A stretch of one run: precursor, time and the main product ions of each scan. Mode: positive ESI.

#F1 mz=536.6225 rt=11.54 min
m/z:
142.941; 176.790; 223.898; 254.284; 255.281; 270.316; 278.291; 280.306; 281.273; 284.294; 316.795; 319.223; 326.888; 340.352; 352.804; 406.357; 451.199; 453.785; 455.789; 473.817; 493.546; 494.578; 495.559; 500.469; 504.475; 522.500; 522.608; 525.014
RA:
999; 381; 357; 666; 373; 357; 341; 341; 468; 602; 333; 396; 428; 428; 381; 365; 373; 357; 341; 365; 365; 341; 579; 349; 388; 444; 365; 365

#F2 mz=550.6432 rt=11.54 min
m/z:
140.085; 214.155; 254.276; 263.257; 265.269; 298.347; 301.214; 324.374; 382.292; 382.323; 399.370; 414.209; 444.863; 452.516; 481.273; 483.357; 485.332; 492.547; 493.555; 506.547; 521.591; 534.575; 547.429; 547.839; 548.352; 548.442; 548.548; 548.839
RA:
256; 200; 182; 187; 178; 330; 195; 217; 204; 178; 182; 174; 239; 174; 200; 174; 204; 999; 534; 321; 178; 182; 373; 191; 182; 460; 191; 204

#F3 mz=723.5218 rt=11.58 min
m/z:
121.109; 159.068; 226.950; 263.202; 285.243; 311.219; 311.263; 362.931; 427.214; 469.276; 483.288; 494.565; 495.290; 496.292; 536.407; 569.476; 586.473; 623.443; 635.195; 680.462; 685.434; 686.440; 711.795; 719.820; 720.827; 721.453; 721.501; 721.585
RA:
237; 224; 303; 245; 381; 368; 469; 219; 219; 649; 232; 224; 999; 333; 241; 219; 324; 219; 232; 237; 680; 364; 224; 351; 381; 373; 333; 224

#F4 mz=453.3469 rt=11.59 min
m/z:
107.966; 187.037; 188.037; 189.049; 242.293; 254.296; 270.304; 318.682; 320.863; 339.189; 341.075; 408.253; 413.265; 445.287; 450.358; 450.455; 450.514
RA:
83; 999; 192; 126; 214; 97; 102; 90; 97; 92; 100; 88; 104; 90; 88; 140; 95

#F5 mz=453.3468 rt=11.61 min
m/z:
132.136; 133.087; 138.132; 146.990; 173.157; 184.885; 187.037; 188.040; 217.987; 228.268; 235.125; 252.880; 320.872; 336.284; 362.946; 367.182; 369.137; 372.821; 383.054; 390.467; 391.250; 413.257; 420.054; 432.284; 450.248; 450.374; 451.218; 451.713
RA:
53; 44; 60; 60; 60; 60; 999; 101; 46; 50; 50; 63; 53; 62; 46; 56; 64; 46; 51; 61; 49; 55; 61; 61; 51; 50; 72; 56

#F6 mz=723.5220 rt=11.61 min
m/z:
127.036; 145.047; 152.953; 177.163; 185.044; 226.956; 265.970; 273.257; 285.242; 292.164; 301.207; 315.171; 441.243; 469.276; 471.280; 481.279; 482.289; 483.289; 494.570; 495.291; 496.305; 586.479; 685.437; 694.492; 719.820; 720.597; 721.481; 721.556
RA:
173; 195; 210; 166; 177; 295; 170; 170; 299; 162; 170; 177; 188; 999; 166; 387; 181; 416; 269; 623; 310; 195; 461; 177; 258; 170; 501; 173

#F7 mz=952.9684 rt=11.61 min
m/z:
133.061; 146.127; 226.950; 227.024; 259.082; 297.179; 327.186; 377.269; 398.845; 436.840; 456.889; 465.506; 476.354; 498.891; 522.597; 523.597; 524.606; 539.217; 552.241; 623.313; 643.463; 749.511; 820.352; 888.015; 948.624; 950.559; 950.628; 952.963
RA:
70; 66; 65; 69; 80; 70; 66; 60; 62; 70; 63; 66; 76; 93; 999; 372; 166; 65; 65; 65; 69; 65; 63; 66; 62; 74; 80; 73

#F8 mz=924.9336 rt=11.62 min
m/z:
146.117; 158.967; 187.035; 226.951; 242.925; 261.130; 266.116; 299.066; 345.100; 378.925; 431.350; 444.446; 451.270; 460.295; 469.266; 494.564; 495.568; 496.584; 515.271; 522.581; 523.287; 526.556; 723.506; 765.513; 849.542; 920.571; 922.010; 923.020
RA:
109; 113; 90; 302; 97; 101; 111; 92; 90; 109; 97; 105; 92; 90; 124; 999; 642; 128; 113; 153; 115; 92; 225; 97; 90; 103; 806; 271

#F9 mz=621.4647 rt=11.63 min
m/z:
176.079; 176.132; 226.950; 238.079; 242.240; 248.895; 254.286; 257.109; 258.112; 283.319; 302.285; 327.190; 329.259; 340.362; 367.216; 385.188; 468.373; 485.382; 514.857; 539.313; 551.482; 583.455; 583.485; 586.363; 604.450; 618.404; 618.600; 619.432
RA:
999; 368; 288; 356; 288; 270; 263; 263; 276; 288; 270; 294; 306; 282; 294; 300; 288; 300; 263; 735; 460; 282; 325; 282; 270; 932; 319; 735

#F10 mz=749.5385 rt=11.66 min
m/z:
226.953; 310.893; 379.188; 391.297; 436.490; 469.275; 470.283; 473.327; 494.571; 495.291; 495.559; 496.289; 497.296; 497.383; 502.371; 521.322; 616.816; 669.446; 705.453; 707.326; 708.576; 709.376; 711.383; 745.854; 746.848; 747.583; 747.763; 747.849
RA:
493; 353; 300; 300; 340; 406; 380; 353; 519; 999; 400; 919; 320; 313; 313; 333; 300; 300; 333; 333; 306; 792; 320; 406; 925; 493; 433; 773

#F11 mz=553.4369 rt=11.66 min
m/z:
122.100; 177.087; 193.126; 197.015; 211.125; 219.191; 256.261; 265.263; 268.266; 268.295; 352.901; 482.538; 485.385; 492.553; 493.548; 507.452; 516.468; 521.808; 534.485; 537.491; 550.454; 550.557; 550.627; 550.777; 551.351; 551.417; 551.545; 551.636
RA:
167; 131; 158; 128; 137; 128; 223; 146; 158; 131; 134; 128; 385; 393; 310; 140; 143; 149; 194; 131; 149; 176; 829; 149; 772; 283; 203; 999

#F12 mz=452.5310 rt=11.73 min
m/z:
90.977; 178.982; 214.257; 216.925; 230.246; 242.286; 257.310; 261.011; 310.170; 316.345; 336.825; 376.249; 385.164; 405.370; 432.922; 449.471; 450.248
RA:
571; 666; 682; 777; 571; 634; 808; 682; 714; 586; 571; 586; 999; 603; 571; 967; 634

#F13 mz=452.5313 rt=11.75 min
m/z:
182.899; 187.033; 209.158; 214.248; 250.956; 252.879; 254.286; 258.122; 261.210; 262.028; 298.302; 311.117; 343.015; 343.129; 349.179; 352.874; 354.266; 381.257; 382.400; 404.272; 406.371; 407.058; 413.273; 449.268; 449.361; 450.237; 450.285; 450.319
RA:
438; 685; 390; 371; 428; 333; 371; 409; 371; 457; 409; 400; 362; 447; 371; 362; 495; 419; 400; 381; 504; 381; 999; 400; 495; 685; 409; 428

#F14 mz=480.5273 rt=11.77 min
m/z:
125.126; 224.950; 225.829; 226.945; 228.233; 235.168; 254.284; 256.260; 257.264; 257.889; 258.275; 270.317; 284.294; 301.159; 337.234; 365.240; 371.171; 371.209; 396.282; 411.948; 441.295; 462.522; 464.536; 476.941; 477.280; 477.376; 478.392; 478.505
RA:
359; 347; 341; 275; 269; 239; 999; 233; 407; 251; 467; 245; 532; 281; 239; 239; 317; 239; 257; 251; 389; 365; 305; 281; 257; 449; 263; 431

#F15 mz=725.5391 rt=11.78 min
m/z:
137.042; 140.068; 211.974; 252.870; 277.183; 279.158; 285.118; 293.200; 323.196; 350.188; 469.288; 473.319; 482.538; 494.577; 521.159; 589.511; 605.907; 622.449; 654.404; 681.457; 685.431; 685.527; 686.438; 687.446; 689.422; 722.485; 722.568; 723.502
RA:
145; 155; 198; 173; 166; 162; 191; 159; 155; 159; 286; 184; 152; 233; 166; 159; 155; 152; 162; 194; 999; 148; 286; 307; 184; 180; 155; 240

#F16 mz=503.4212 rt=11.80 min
m/z:
121.100; 137.135; 185.896; 197.054; 226.952; 252.874; 254.287; 301.176; 320.861; 337.132; 363.284; 388.857; 393.735; 422.243; 437.240; 438.031; 438.952; 439.148; 459.216; 461.436; 485.360; 499.108; 500.077; 500.381; 500.521; 501.342; 501.388; 501.529
RA:
113; 127; 122; 136; 124; 119; 158; 124; 147; 119; 124; 155; 127; 119; 257; 124; 113; 130; 127; 113; 138; 111; 111; 158; 999; 451; 241; 415

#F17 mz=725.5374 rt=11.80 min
m/z:
226.959; 232.275; 249.146; 285.293; 378.306; 422.898; 427.330; 439.506; 469.283; 470.272; 481.167; 483.304; 538.678; 616.399; 628.542; 660.424; 663.903; 664.513; 675.475; 685.439; 686.438; 687.451; 706.924; 720.938; 721.631; 722.545; 723.512; 723.571
RA:
144; 137; 153; 167; 189; 173; 150; 140; 150; 173; 153; 153; 153; 140; 242; 144; 147; 140; 157; 999; 235; 245; 160; 163; 150; 235; 248; 202

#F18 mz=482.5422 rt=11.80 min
m/z:
122.103; 209.118; 210.224; 226.248; 227.144; 228.233; 232.135; 235.208; 240.286; 254.279; 255.284; 256.260; 258.276; 282.322; 284.289; 296.322; 310.346; 326.345; 339.185; 352.322; 362.325; 375.242; 441.294; 441.348; 464.523; 466.533; 479.348; 480.515
RA:
69; 74; 82; 61; 63; 131; 91; 58; 83; 134; 68; 145; 58; 66; 60; 72; 60; 69; 63; 65; 85; 61; 115; 61; 98; 68; 74; 999

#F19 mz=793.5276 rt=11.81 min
m/z:
226.956; 236.179; 276.954; 277.176; 284.809; 299.076; 315.242; 336.179; 382.187; 420.895; 469.280; 469.310; 497.309; 507.304; 554.403; 634.905; 660.799; 662.083; 720.557; 725.391; 725.520; 725.711; 726.516; 727.526; 757.074; 789.630; 791.415; 793.534
RA:
149; 97; 106; 99; 101; 103; 101; 119; 97; 97; 108; 99; 103; 115; 153; 115; 130; 99; 110; 106; 999; 110; 470; 158; 135; 110; 101; 324

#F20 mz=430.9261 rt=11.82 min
m/z:
156.984; 158.965; 184.883; 226.886; 226.953; 227.962; 294.938; 311.286; 362.940; 375.192; 428.237; 428.303; 428.376; 429.212; 429.253; 429.314; 429.385
RA:
90; 329; 72; 84; 999; 66; 49; 76; 76; 80; 74; 88; 90; 80; 82; 171; 80

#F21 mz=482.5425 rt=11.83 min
m/z:
116.105; 226.248; 228.235; 230.245; 236.219; 254.284; 255.290; 256.263; 257.269; 258.289; 259.291; 274.113; 284.300; 285.297; 324.367; 338.391; 359.116; 417.103; 435.070; 441.301; 441.336; 442.310; 464.521; 479.405; 480.515
RA:
64; 146; 71; 77; 91; 133; 76; 66; 76; 67; 77; 72; 81; 51; 58; 84; 67; 58; 81; 102; 72; 53; 64; 64; 999

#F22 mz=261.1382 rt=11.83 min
m/z:
130.103; 133.963; 138.135; 259.115; 259.217; 259.281
RA:
716; 999; 683; 549; 616; 583

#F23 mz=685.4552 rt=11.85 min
m/z:
151.113; 158.960; 158.978; 159.083; 287.145; 428.755; 439.015; 490.313; 495.584; 527.823; 529.837; 552.147; 565.453; 608.404; 616.399; 618.413; 618.456; 619.403; 620.435; 621.465; 622.430; 646.218; 650.407; 681.429; 682.581; 682.931; 683.433; 683.534
RA:
254; 373; 302; 248; 254; 248; 259; 286; 276; 292; 329; 276; 335; 259; 778; 540; 254; 394; 475; 281; 367; 270; 259; 351; 302; 324; 999; 383

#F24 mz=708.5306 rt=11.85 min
m/z:
230.156; 307.122; 311.219; 383.153; 436.533; 439.200; 440.211; 483.296; 494.459; 495.267; 496.267; 497.265; 502.355; 551.325; 552.332; 553.326; 574.480; 607.393; 608.401; 663.456; 664.461; 665.458; 704.785; 705.472; 705.583; 705.812; 705.883; 706.485
RA:
55; 58; 65; 55; 53; 181; 122; 53; 52; 999; 447; 83; 68; 501; 205; 94; 88; 212; 90; 769; 357; 137; 57; 105; 101; 71; 55; 52

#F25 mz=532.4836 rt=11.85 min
m/z:
110.063; 133.103; 158.960; 203.070; 226.950; 228.956; 235.208; 237.147; 241.111; 262.860; 282.319; 320.786; 387.258; 411.121; 430.921; 466.499; 481.748; 487.386; 495.872; 500.038; 517.543; 518.564; 529.326; 529.475; 529.570; 529.800; 530.327; 530.539
RA:
405; 277; 256; 284; 999; 317; 250; 263; 331; 290; 243; 270; 371; 256; 324; 277; 256; 256; 324; 256; 304; 263; 304; 263; 554; 243; 324; 594

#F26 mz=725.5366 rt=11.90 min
m/z:
685.437; 686.440; 687.439
RA:
999; 439; 108

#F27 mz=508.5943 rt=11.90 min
m/z:
97.102; 214.211; 224.232; 225.231; 231.783; 241.175; 242.243; 246.130; 252.269; 254.282; 256.303; 258.282; 284.322; 352.198; 439.163; 463.803; 466.494; 467.135; 469.340; 475.999; 490.528; 492.471; 492.547; 505.423; 505.557; 506.536; 506.566; 506.796
RA:
425; 416; 358; 500; 325; 383; 366; 308; 316; 308; 333; 300; 325; 458; 408; 308; 749; 308; 350; 391; 308; 508; 583; 366; 400; 683; 999; 458

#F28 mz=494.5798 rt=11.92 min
m/z:
220.921; 226.951; 240.271; 242.249; 242.284; 243.288; 254.278; 268.292; 270.315; 302.999; 310.830; 312.333; 350.307; 362.798; 428.338; 429.168; 431.798; 455.326; 461.290; 463.443; 465.798; 491.445; 491.892; 492.436; 492.681; 493.015
RA:
260; 999; 201; 337; 286; 231; 363; 303; 436; 175; 188; 214; 188; 175; 273; 201; 184; 192; 179; 175; 196; 184; 188; 192; 226; 235

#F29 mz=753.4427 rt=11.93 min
m/z:
195.106; 226.956; 269.134; 420.262; 425.242; 496.266; 522.600; 551.427; 582.126; 590.599; 616.382; 618.403; 620.440; 685.439; 686.437; 687.448; 689.528; 709.387; 710.379; 711.375; 712.387; 727.486; 728.493; 735.269; 749.511; 750.509; 750.563; 751.545
RA:
124; 307; 105; 93; 95; 175; 175; 93; 105; 126; 95; 124; 111; 999; 414; 122; 97; 133; 143; 111; 158; 103; 109; 97; 93; 210; 103; 139

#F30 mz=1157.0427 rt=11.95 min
m/z:
226.949; 294.270; 308.955; 362.923; 365.202; 448.805; 473.501; 475.478; 490.398; 491.353; 494.568; 495.504; 495.574; 496.572; 531.317; 545.861; 583.890; 589.375; 634.879; 639.456; 687.448; 688.133; 847.189; 1018.971; 1136.605; 1153.630; 1153.725; 1154.043
RA:
176; 78; 76; 74; 72; 82; 90; 78; 92; 94; 999; 80; 798; 147; 72; 78; 72; 80; 76; 88; 147; 82; 92; 74; 90; 84; 82; 76

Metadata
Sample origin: Cyanobacteria
Instrument: maXis
Preparation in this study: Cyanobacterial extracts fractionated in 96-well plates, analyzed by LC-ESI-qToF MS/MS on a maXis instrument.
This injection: method: LC-ESI-qToF MS/MS, maXis
Dataset: Cyanobacteria
Accession: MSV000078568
